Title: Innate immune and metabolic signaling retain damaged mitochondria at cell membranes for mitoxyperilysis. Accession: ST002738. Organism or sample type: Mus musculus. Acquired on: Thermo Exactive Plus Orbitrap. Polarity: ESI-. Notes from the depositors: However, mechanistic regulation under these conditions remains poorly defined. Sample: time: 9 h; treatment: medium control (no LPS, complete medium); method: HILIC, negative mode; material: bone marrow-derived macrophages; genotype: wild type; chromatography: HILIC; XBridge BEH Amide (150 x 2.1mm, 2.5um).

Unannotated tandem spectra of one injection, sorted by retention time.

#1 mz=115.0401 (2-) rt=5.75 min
productMz:69.0342 intensity:2;
productMz:71.0135 intensity:6;
productMz:71.0499 intensity:100;
productMz:97.0295 intensity:14;
productMz:97.9313 intensity:3;
productMz:115.0402 intensity:60

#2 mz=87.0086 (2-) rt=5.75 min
productMz:56.3134 intensity:7;
productMz:64.2821 intensity:7;
productMz:67.0933 intensity:7;
productMz:67.2281 intensity:8;
productMz:70.7992 intensity:7;
productMz:76.5922 intensity:7;
productMz:81.0742 intensity:7;
productMz:87.0086 intensity:100;
productMz:94.0510 intensity:8;
productMz:96.2005 intensity:8

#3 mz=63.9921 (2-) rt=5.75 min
productMz:54.3347 intensity:1;
productMz:63.9921 intensity:100

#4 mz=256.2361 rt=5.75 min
productMz:119.1162 intensity:1;
productMz:155.0193 intensity:1;
productMz:176.0384 intensity:1;
productMz:256.2365 intensity:100

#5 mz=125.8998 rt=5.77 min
productMz:56.9798 intensity:1;
productMz:125.8999 intensity:100

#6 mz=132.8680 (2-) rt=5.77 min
productMz:132.8680 intensity:100;
productMz:132.9294 intensity:2;
productMz:133.0020 intensity:1

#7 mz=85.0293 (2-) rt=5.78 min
productMz:52.8292 intensity:3;
productMz:56.6705 intensity:4;
productMz:57.8256 intensity:3;
productMz:58.4056 intensity:4;
productMz:66.7084 intensity:3;
productMz:69.8142 intensity:4;
productMz:85.0294 intensity:100;
productMz:90.2510 intensity:4;
productMz:103.2211 intensity:4

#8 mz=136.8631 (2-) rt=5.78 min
productMz:78.9187 intensity:1;
productMz:79.9571 intensity:6;
productMz:83.9282 intensity:1;
productMz:93.0345 intensity:28;
productMz:108.7123 intensity:1;
productMz:111.1864 intensity:1;
productMz:112.1897 intensity:1;
productMz:131.2425 intensity:1;
productMz:136.8630 intensity:100;
productMz:154.4989 intensity:1

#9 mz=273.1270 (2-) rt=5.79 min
productMz:91.6337 intensity:4;
productMz:96.9601 intensity:100;
productMz:273.1274 intensity:53;
productMz:303.7334 intensity:2;
productMz:432.7614 intensity:2;
productMz:449.2951 intensity:32;
productMz:450.2980 intensity:4;
productMz:515.6610 intensity:2

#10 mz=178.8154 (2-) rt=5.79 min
productMz:78.9186 intensity:5;
productMz:80.9166 intensity:7;
productMz:135.0455 intensity:1;
productMz:178.8154 intensity:100

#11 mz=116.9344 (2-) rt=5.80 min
productMz:99.9259 intensity:100

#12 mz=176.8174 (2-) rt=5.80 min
productMz:78.9186 intensity:11;
productMz:86.4091 intensity:1;
productMz:88.2640 intensity:1;
productMz:91.1106 intensity:1;
productMz:118.7539 intensity:1;
productMz:128.0803 intensity:1;
productMz:129.1002 intensity:1;
productMz:135.4165 intensity:1;
productMz:176.8175 intensity:100;
productMz:189.5742 intensity:1

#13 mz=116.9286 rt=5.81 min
productMz:99.9259 intensity:11;
productMz:116.9287 intensity:100

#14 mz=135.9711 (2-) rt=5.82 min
productMz:50.1546 intensity:1;
productMz:79.9570 intensity:1;
productMz:80.9650 intensity:6;
productMz:84.3066 intensity:1;
productMz:91.6328 intensity:1;
productMz:105.9605 intensity:2;
productMz:109.9421 intensity:6;
productMz:129.9327 intensity:1;
productMz:135.9712 intensity:100

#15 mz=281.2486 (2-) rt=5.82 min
productMz:96.9600 intensity:1;
productMz:281.2488 intensity:100

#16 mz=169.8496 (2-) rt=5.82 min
productMz:78.9187 intensity:6;
productMz:80.9166 intensity:15;
productMz:92.1907 intensity:1;
productMz:122.6050 intensity:1;
productMz:126.0021 intensity:1;
productMz:132.8680 intensity:5;
productMz:134.8656 intensity:19;
productMz:169.8498 intensity:100;
productMz:178.3870 intensity:1;
productMz:181.0674 intensity:1

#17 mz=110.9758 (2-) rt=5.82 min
productMz:79.9571 intensity:11;
productMz:80.9649 intensity:1;
productMz:95.9523 intensity:2;
productMz:106.3530 intensity:1;
productMz:110.9759 intensity:100;
productMz:112.6663 intensity:1;
productMz:117.7407 intensity:1

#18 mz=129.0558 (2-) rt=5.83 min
productMz:84.9430 intensity:4;
productMz:85.0293 intensity:100;
productMz:90.3852 intensity:2;
productMz:91.6337 intensity:3;
productMz:99.9443 intensity:2;
productMz:103.7960 intensity:2;
productMz:109.1018 intensity:2;
productMz:110.9886 intensity:2;
productMz:111.0452 intensity:3;
productMz:129.0558 intensity:31

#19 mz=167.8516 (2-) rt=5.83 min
productMz:78.9186 intensity:19;
productMz:84.9008 intensity:1;
productMz:90.9214 intensity:1;
productMz:103.8048 intensity:1;
productMz:118.7689 intensity:1;
productMz:132.8680 intensity:24;
productMz:134.6382 intensity:1;
productMz:155.8333 intensity:1;
productMz:167.8517 intensity:100;
productMz:187.6384 intensity:1

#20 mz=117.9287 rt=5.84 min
productMz:100.9260 intensity:10;
productMz:117.9288 intensity:100

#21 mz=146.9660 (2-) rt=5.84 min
productMz:61.9879 intensity:100

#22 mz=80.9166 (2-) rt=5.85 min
productMz:80.9166 intensity:100

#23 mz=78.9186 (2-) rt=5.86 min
productMz:78.9186 intensity:100

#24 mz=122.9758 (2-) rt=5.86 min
productMz:59.0133 intensity:1;
productMz:64.9698 intensity:2;
productMz:79.9571 intensity:53;
productMz:94.9808 intensity:54;
productMz:122.9759 intensity:100

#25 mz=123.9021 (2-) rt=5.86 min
productMz:74.1045 intensity:1;
productMz:79.9571 intensity:2;
productMz:80.9565 intensity:1;
productMz:94.9808 intensity:1;
productMz:95.9843 intensity:1;
productMz:123.9022 intensity:100

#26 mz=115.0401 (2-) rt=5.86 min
productMz:69.0342 intensity:2;
productMz:71.0135 intensity:4;
productMz:71.0499 intensity:100;
productMz:97.0295 intensity:13;
productMz:97.9315 intensity:3;
productMz:115.0402 intensity:61

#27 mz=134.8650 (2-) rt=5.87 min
productMz:134.8655 intensity:100;
productMz:134.8948 intensity:18;
productMz:135.0455 intensity:2

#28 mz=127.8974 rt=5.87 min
productMz:89.9349 intensity:1;
productMz:93.9049 intensity:1;
productMz:127.8975 intensity:100

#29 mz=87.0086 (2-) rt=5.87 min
productMz:58.2279 intensity:18;
productMz:63.7033 intensity:17;
productMz:71.5452 intensity:18;
productMz:72.2060 intensity:18;
productMz:76.6259 intensity:18;
productMz:77.1428 intensity:17;
productMz:78.5806 intensity:19;
productMz:82.9928 intensity:17;
productMz:87.0086 intensity:100;
productMz:98.2567 intensity:21

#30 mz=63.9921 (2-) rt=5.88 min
productMz:63.9921 intensity:100

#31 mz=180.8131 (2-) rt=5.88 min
productMz:68.1804 intensity:1;
productMz:73.4185 intensity:1;
productMz:78.9185 intensity:3;
productMz:80.9166 intensity:10;
productMz:99.9258 intensity:1;
productMz:105.8652 intensity:1;
productMz:126.8288 intensity:1;
productMz:138.4734 intensity:1;
productMz:180.8131 intensity:100;
productMz:186.3047 intensity:1

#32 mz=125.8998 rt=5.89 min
productMz:125.8999 intensity:100;
productMz:125.9290 intensity:13

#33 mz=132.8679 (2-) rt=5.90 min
productMz:56.5780 intensity:1;
productMz:68.0506 intensity:1;
productMz:72.1772 intensity:1;
productMz:82.6649 intensity:1;
productMz:91.6315 intensity:1;
productMz:91.6340 intensity:1;
productMz:101.8857 intensity:1;
productMz:104.3009 intensity:1;
productMz:132.8680 intensity:100;
productMz:143.4755 intensity:1

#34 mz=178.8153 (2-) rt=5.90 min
productMz:78.9186 intensity:4;
productMz:80.9166 intensity:6;
productMz:135.0452 intensity:1;
productMz:178.8155 intensity:100

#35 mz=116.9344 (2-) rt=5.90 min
productMz:73.0291 intensity:3;
productMz:99.9259 intensity:69;
productMz:116.9344 intensity:100

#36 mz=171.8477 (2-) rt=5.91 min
productMz:80.9166 intensity:19;
productMz:89.8011 intensity:1;
productMz:109.5242 intensity:1;
productMz:111.1462 intensity:1;
productMz:134.8655 intensity:4;
productMz:136.8631 intensity:4;
productMz:138.9622 intensity:1;
productMz:152.5882 intensity:1;
productMz:153.8745 intensity:1;
productMz:171.8480 intensity:100

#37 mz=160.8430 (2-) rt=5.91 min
productMz:78.9186 intensity:100;
productMz:80.9166 intensity:95;
productMz:91.6332 intensity:2;
productMz:123.9022 intensity:17;
productMz:125.9001 intensity:28;
productMz:160.8432 intensity:50

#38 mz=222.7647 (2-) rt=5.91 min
productMz:76.8335 intensity:1;
productMz:78.9185 intensity:3;
productMz:80.9166 intensity:3;
productMz:95.7027 intensity:1;
productMz:112.6899 intensity:1;
productMz:125.6405 intensity:1;
productMz:128.8127 intensity:1;
productMz:130.8247 intensity:1;
productMz:142.1783 intensity:1;
productMz:222.7651 intensity:100

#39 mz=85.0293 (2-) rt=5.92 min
productMz:52.2421 intensity:7;
productMz:57.3699 intensity:7;
productMz:71.0836 intensity:8;
productMz:75.0855 intensity:7;
productMz:81.5090 intensity:7;
productMz:83.1411 intensity:7;
productMz:85.0294 intensity:100;
productMz:88.0287 intensity:7;
productMz:93.8531 intensity:7;
productMz:99.3950 intensity:8

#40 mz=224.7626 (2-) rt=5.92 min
productMz:78.9186 intensity:1;
productMz:80.9165 intensity:4;
productMz:87.1572 intensity:1;
productMz:89.4179 intensity:1;
productMz:92.9958 intensity:1;
productMz:107.6003 intensity:1;
productMz:122.9758 intensity:1;
productMz:132.6003 intensity:1;
productMz:200.7935 intensity:1;
productMz:224.7631 intensity:100

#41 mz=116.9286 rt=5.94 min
productMz:71.0498 intensity:1;
productMz:99.9259 intensity:11;
productMz:116.9287 intensity:100

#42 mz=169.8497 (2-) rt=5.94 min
productMz:78.9186 intensity:5;
productMz:80.9166 intensity:14;
productMz:132.8680 intensity:1;
productMz:134.8654 intensity:2;
productMz:169.8498 intensity:100

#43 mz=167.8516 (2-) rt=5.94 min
productMz:78.9186 intensity:18;
productMz:132.8681 intensity:3;
productMz:167.8518 intensity:100

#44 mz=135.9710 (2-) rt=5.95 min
productMz:80.9650 intensity:6;
productMz:82.9608 intensity:1;
productMz:104.1382 intensity:1;
productMz:105.9605 intensity:2;
productMz:109.9422 intensity:4;
productMz:135.9712 intensity:100;
productMz:140.7842 intensity:1

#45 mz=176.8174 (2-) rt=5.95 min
productMz:68.7948 intensity:1;
productMz:75.8320 intensity:1;
productMz:78.9187 intensity:12;
productMz:94.4998 intensity:1;
productMz:113.5744 intensity:1;
productMz:126.5650 intensity:1;
productMz:130.2717 intensity:1;
productMz:148.8382 intensity:1;
productMz:176.8176 intensity:100;
productMz:184.9292 intensity:1

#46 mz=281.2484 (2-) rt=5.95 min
productMz:91.6320 intensity:3;
productMz:91.6346 intensity:1;
productMz:117.4214 intensity:1;
productMz:156.7567 intensity:1;
productMz:157.3681 intensity:1;
productMz:186.6622 intensity:1;
productMz:194.2791 intensity:1;
productMz:227.2150 intensity:1;
productMz:273.0981 intensity:1;
productMz:281.2488 intensity:100

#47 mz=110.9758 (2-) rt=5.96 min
productMz:53.5539 intensity:1;
productMz:57.9838 intensity:1;
productMz:79.9571 intensity:10;
productMz:80.9649 intensity:1;
productMz:91.6334 intensity:3;
productMz:91.6436 intensity:1;
productMz:95.9347 intensity:1;
productMz:95.9522 intensity:1;
productMz:106.5322 intensity:1;
productMz:110.9759 intensity:100

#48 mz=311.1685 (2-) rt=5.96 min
productMz:182.3036 intensity:1;
productMz:183.0118 intensity:2;
productMz:222.9887 intensity:1;
productMz:230.8953 intensity:1;
productMz:237.4032 intensity:1;
productMz:265.4012 intensity:1;
productMz:284.7799 intensity:1;
productMz:297.4917 intensity:1;
productMz:311.1689 intensity:100;
productMz:327.4565 intensity:1

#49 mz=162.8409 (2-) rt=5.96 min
productMz:80.9166 intensity:100;
productMz:125.8999 intensity:3;
productMz:127.8976 intensity:6;
productMz:162.8412 intensity:24

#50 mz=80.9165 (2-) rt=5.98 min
productMz:80.9166 intensity:100

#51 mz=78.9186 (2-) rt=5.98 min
productMz:78.9186 intensity:100

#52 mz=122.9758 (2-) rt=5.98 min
productMz:64.9698 intensity:3;
productMz:79.9571 intensity:57;
productMz:94.9809 intensity:52;
productMz:122.9759 intensity:100

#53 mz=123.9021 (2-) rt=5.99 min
productMz:79.9572 intensity:2;
productMz:94.9809 intensity:1;
productMz:95.9803 intensity:1;
productMz:95.9842 intensity:1;
productMz:123.9022 intensity:100

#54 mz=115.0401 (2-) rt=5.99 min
productMz:69.0343 intensity:3;
productMz:71.0135 intensity:4;
productMz:71.0499 intensity:100;
productMz:97.0296 intensity:15;
productMz:97.9315 intensity:4;
productMz:115.0402 intensity:60

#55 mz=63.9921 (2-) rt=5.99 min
productMz:63.9921 intensity:100

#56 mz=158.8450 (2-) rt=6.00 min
productMz:78.9186 intensity:100;
productMz:114.9494 intensity:10;
productMz:115.0766 intensity:7;
productMz:116.9288 intensity:7;
productMz:123.9022 intensity:50;
productMz:158.8453 intensity:24

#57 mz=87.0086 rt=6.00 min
productMz:51.9793 intensity:54;
productMz:69.9729 intensity:56;
productMz:87.0087 intensity:100

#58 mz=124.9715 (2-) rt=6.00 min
productMz:69.1682 intensity:2;
productMz:80.9980 intensity:2;
productMz:81.9530 intensity:51;
productMz:90.4990 intensity:2;
productMz:96.9766 intensity:50;
productMz:96.9931 intensity:44;
productMz:97.5710 intensity:2;
productMz:104.2262 intensity:2;
productMz:122.7645 intensity:2;
productMz:124.9717 intensity:100

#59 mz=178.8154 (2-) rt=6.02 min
productMz:78.9186 intensity:5;
productMz:80.9166 intensity:6;
productMz:99.9258 intensity:1;
productMz:178.8155 intensity:100

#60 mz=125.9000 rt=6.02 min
productMz:125.9000 intensity:100;
productMz:125.9290 intensity:13
